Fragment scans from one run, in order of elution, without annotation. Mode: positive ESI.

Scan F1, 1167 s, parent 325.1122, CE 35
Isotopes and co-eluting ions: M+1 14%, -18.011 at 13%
211.955 (33), 268.171 (999), 269.227 (264), 271.023 (31), 289.066 (59), 307.056 (33)

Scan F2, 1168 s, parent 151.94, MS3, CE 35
110.050 (116), 135.011 (999)

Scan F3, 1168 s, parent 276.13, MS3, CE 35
132.089 (73), 230.215 (260), 248.029 (402), 258.206 (999)

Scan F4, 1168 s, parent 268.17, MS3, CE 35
212.128 (999), 213.188 (30), 252.111 (38)

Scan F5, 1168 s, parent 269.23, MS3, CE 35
120.733 (22), 212.123 (266), 213.167 (999), 252.217 (30), 253.082 (29)

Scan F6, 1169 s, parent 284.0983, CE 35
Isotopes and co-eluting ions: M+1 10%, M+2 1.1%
151.959 (999)

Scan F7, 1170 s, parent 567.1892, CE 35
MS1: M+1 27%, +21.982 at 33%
284.033 (999), 368.721 (41), 485.437 (28), 487.097 (37), 491.194 (46), 547.240 (57), 551.999 (29)

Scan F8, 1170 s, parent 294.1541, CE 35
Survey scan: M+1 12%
276.102 (999)

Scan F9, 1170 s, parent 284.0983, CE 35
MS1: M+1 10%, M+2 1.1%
152.000 (819), 152.943 (999), 223.006 (24), 267.141 (28)

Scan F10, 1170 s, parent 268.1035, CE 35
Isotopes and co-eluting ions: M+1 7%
135.956 (999)

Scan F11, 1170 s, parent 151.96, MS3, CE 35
109.381 (55), 110.033 (48), 134.990 (999)

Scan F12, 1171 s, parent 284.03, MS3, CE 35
151.974 (999)

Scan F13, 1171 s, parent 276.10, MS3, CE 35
131.889 (65), 143.949 (21), 230.162 (184), 248.044 (344), 258.189 (999)

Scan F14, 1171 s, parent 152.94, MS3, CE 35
110.785 (134), 136.025 (999)

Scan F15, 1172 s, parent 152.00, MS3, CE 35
131.689 (999)

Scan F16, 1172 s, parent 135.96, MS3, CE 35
80.119 (999), 94.177 (848)

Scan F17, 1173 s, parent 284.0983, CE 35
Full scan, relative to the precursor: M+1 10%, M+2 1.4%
151.939 (999)

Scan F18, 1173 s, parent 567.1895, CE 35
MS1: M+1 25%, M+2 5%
283.977 (999)

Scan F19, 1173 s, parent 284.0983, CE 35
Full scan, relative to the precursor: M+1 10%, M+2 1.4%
151.973 (759), 153.035 (999), 276.166 (20)

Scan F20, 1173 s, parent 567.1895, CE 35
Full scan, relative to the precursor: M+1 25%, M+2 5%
283.988 (999), 285.143 (32)

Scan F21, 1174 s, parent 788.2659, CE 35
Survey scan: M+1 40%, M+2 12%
284.003 (999), 427.913 (233), 496.716 (210), 608.008 (146), 609.538 (87), 619.416 (95), 670.104 (226), 737.933 (138), 742.802 (168), 771.496 (423)

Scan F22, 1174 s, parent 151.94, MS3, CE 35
98.989 (39), 109.173 (94), 110.021 (26), 134.967 (999)

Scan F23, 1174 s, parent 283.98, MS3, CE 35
151.976 (999)

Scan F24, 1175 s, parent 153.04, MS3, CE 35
77.831 (999), 136.037 (591)

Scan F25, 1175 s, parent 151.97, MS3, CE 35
135.053 (999)

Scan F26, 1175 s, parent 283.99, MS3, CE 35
151.982 (999)

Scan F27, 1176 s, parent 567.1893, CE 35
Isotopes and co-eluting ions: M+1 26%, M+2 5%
283.997 (999)

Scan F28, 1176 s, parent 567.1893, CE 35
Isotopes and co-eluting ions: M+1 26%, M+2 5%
284.041 (810), 285.005 (999), 539.171 (88)

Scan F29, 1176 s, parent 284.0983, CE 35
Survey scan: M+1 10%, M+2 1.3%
151.979 (936), 152.967 (999)

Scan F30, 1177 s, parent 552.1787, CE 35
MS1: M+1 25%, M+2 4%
283.966 (999)

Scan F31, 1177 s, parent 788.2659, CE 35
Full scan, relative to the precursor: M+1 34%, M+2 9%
283.974 (698), 486.957 (999), 522.570 (484)

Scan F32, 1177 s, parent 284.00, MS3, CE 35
151.958 (999)

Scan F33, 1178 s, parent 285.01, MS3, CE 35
152.013 (999), 156.352 (191)

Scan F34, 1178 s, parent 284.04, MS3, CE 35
151.989 (999)

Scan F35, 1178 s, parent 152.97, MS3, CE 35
109.957 (114), 135.840 (999)

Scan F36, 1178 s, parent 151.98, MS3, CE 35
134.827 (999)

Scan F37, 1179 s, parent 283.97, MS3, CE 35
151.979 (999)

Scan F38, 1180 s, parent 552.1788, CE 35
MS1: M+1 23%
284.062 (999)

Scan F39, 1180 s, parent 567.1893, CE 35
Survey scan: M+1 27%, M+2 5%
283.974 (999), 284.952 (74)

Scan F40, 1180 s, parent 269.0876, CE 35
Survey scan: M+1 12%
136.900 (999), 251.130 (37)

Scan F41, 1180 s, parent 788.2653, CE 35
284.022 (329), 547.247 (519), 549.285 (310), 558.175 (138), 767.598 (999), 770.624 (233)

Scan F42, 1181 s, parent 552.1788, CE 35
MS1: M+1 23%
217.100 (24), 227.899 (32), 270.193 (84), 284.020 (982), 285.028 (999), 306.074 (49), 313.708 (29), 365.176 (47), 373.112 (63), 391.197 (20), 417.073 (33), 516.966 (126), 535.216 (58), 536.620 (37)

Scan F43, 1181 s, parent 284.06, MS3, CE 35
151.963 (999)

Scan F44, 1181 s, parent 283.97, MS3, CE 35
152.068 (999)

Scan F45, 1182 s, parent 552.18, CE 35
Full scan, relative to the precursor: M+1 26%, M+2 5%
284.015 (999)

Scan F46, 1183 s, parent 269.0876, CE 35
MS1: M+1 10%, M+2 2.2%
135.916 (27), 136.953 (999)

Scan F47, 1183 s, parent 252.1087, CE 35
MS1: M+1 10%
135.923 (999)

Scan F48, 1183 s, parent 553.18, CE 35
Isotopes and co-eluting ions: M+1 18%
158.821 (27), 283.915 (999), 285.083 (779), 309.215 (25), 366.409 (30), 391.113 (41), 420.693 (22), 421.331 (26), 479.543 (55), 535.110 (23)

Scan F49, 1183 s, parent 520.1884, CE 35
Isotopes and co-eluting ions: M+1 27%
164.864 (24), 196.818 (28), 252.161 (999), 271.089 (29), 349.296 (31), 370.004 (27), 388.081 (22), 415.343 (124), 426.746 (32), 474.362 (72), 484.158 (128), 489.336 (177), 502.467 (183), 508.129 (41)

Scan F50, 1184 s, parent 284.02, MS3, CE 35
151.975 (999)

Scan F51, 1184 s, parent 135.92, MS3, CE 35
93.746 (999)

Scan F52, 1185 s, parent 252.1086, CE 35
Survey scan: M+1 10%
135.941 (999)

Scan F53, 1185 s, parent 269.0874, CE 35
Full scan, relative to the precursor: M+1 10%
136.912 (999), 251.182 (23)

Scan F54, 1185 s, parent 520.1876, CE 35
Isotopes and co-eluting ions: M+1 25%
234.096 (30), 252.145 (999), 330.329 (40), 399.993 (43), 402.197 (40), 415.312 (107), 422.231 (70), 429.692 (59), 444.363 (33), 484.201 (152), 502.056 (179), 502.722 (126), 507.438 (66), 511.206 (182)

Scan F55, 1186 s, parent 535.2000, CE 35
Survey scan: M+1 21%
152.124 (58), 179.111 (25), 252.087 (999), 284.000 (250), 340.297 (30), 367.409 (42), 403.346 (30), 409.449 (28), 417.102 (50), 442.841 (35), 445.031 (47), 481.812 (23), 499.289 (25), 517.211 (64)

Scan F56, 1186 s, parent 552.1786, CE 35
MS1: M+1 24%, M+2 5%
270.217 (77), 284.011 (999), 284.964 (521), 302.154 (56), 306.186 (79), 365.079 (71), 382.391 (137), 394.302 (50), 420.306 (65), 423.455 (52), 515.061 (55), 516.744 (235), 533.887 (49), 535.139 (273)

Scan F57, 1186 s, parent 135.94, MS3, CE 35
119.189 (999)

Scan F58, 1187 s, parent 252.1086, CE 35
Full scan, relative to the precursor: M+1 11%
135.965 (999)

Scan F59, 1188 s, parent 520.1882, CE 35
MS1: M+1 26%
252.057 (999), 322.195 (34), 328.184 (45), 340.036 (47), 356.425 (31), 388.411 (46), 430.281 (38), 458.478 (54), 460.289 (31), 476.509 (40), 491.657 (38), 501.844 (135), 502.512 (259), 503.336 (40)

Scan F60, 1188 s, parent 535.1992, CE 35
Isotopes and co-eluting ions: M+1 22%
252.292 (999), 284.074 (873), 342.691 (166), 355.239 (180), 404.381 (88)

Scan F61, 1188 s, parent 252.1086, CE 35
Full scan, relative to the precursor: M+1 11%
135.944 (590), 137.001 (999), 234.983 (27)

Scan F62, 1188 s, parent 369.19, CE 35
117.964 (872), 224.194 (113), 244.016 (149), 261.159 (418), 277.301 (165), 279.175 (607), 309.053 (121), 310.060 (210), 322.916 (999), 323.683 (193), 333.167 (496), 339.079 (222), 350.954 (113), 352.320 (130)

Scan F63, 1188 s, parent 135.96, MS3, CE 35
93.931 (385), 118.737 (999)

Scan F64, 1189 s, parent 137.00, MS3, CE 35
108.916 (999)

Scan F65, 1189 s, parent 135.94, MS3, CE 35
136.254 (999)

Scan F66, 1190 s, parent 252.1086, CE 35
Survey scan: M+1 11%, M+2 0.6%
135.947 (926), 136.986 (999), 235.040 (24)

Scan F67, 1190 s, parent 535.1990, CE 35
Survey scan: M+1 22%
252.111 (999), 284.042 (461), 297.215 (34), 373.014 (92), 379.388 (90), 414.357 (37), 416.831 (55), 436.029 (40), 445.076 (90), 492.319 (39), 502.793 (75), 514.818 (81), 516.891 (122), 518.138 (45)

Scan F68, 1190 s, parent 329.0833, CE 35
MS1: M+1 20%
149.000 (31), 166.930 (999), 185.024 (206), 202.971 (44), 253.037 (29), 269.140 (22), 285.103 (21), 310.143 (21), 311.210 (59)

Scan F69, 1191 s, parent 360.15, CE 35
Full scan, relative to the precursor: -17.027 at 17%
180.962 (28), 325.087 (999), 341.218 (23), 342.189 (143), 342.958 (60)

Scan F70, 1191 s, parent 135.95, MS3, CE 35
85.605 (999)

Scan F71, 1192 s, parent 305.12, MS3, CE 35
143.017 (31), 185.173 (73), 203.141 (72), 215.309 (24), 245.114 (999), 274.818 (35), 287.006 (45)

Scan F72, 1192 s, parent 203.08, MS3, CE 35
112.885 (999), 119.148 (196), 142.811 (234)

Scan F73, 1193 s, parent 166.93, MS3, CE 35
148.899 (999)

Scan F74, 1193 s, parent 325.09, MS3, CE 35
94.713 (126), 144.878 (845), 147.015 (81), 162.737 (999), 253.173 (376), 258.748 (576), 270.942 (605), 288.821 (976)

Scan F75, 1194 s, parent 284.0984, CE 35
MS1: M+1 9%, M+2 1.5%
151.948 (999)

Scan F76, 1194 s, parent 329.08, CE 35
167.055 (999), 185.068 (213), 259.093 (28), 269.020 (44), 311.138 (33)

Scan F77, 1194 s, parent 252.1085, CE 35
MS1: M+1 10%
135.945 (999), 136.958 (973)

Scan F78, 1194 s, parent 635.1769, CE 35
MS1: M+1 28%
329.201 (999), 523.970 (37), 591.092 (35)

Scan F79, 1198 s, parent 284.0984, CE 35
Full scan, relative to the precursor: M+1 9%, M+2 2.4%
151.945 (999)

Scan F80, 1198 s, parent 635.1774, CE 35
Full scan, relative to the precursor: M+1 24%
329.179 (999), 365.996 (62)

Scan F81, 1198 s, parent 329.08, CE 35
148.922 (28), 167.013 (999), 185.032 (215), 239.073 (20), 253.008 (83), 285.349 (25), 299.176 (22), 311.208 (88)

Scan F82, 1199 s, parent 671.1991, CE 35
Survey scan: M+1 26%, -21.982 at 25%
254.087 (31), 329.057 (999), 346.998 (20), 365.177 (362), 509.482 (123), 551.324 (46), 552.908 (75), 611.294 (41), 617.458 (112), 623.569 (109), 652.826 (42)

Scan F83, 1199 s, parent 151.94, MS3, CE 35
109.799 (110), 134.963 (999)

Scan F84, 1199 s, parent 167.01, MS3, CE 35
148.942 (999)

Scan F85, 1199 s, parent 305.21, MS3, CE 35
143.104 (27), 145.045 (39), 161.071 (20), 185.006 (62), 202.885 (62), 245.133 (999), 287.180 (27)

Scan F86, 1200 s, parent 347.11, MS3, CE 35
246.857 (265), 257.200 (256), 316.973 (999)

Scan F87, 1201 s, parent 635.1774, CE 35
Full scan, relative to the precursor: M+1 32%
329.224 (999), 599.358 (20), 631.455 (27)

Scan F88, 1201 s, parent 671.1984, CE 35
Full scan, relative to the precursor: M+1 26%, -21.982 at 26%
329.160 (999), 365.159 (697), 509.379 (84), 552.798 (27), 570.411 (47), 581.153 (80), 583.133 (72), 589.820 (117), 611.078 (110), 625.395 (52), 635.007 (22), 653.635 (48)

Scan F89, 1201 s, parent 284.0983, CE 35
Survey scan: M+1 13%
151.970 (999), 266.193 (22)

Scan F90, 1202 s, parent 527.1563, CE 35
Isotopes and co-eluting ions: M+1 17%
185.053 (20), 347.134 (417), 365.168 (999), 366.249 (36), 437.258 (28), 467.190 (152), 468.367 (24), 509.263 (92)

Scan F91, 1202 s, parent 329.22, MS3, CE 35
148.866 (29), 167.044 (999), 185.018 (273), 274.350 (22)

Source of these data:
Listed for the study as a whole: food metagenome, blank sample
Acquired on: LTQ-FT (Thermo Fisher Scientific)
Run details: organism: food metagenome; food: Bread
Dataset: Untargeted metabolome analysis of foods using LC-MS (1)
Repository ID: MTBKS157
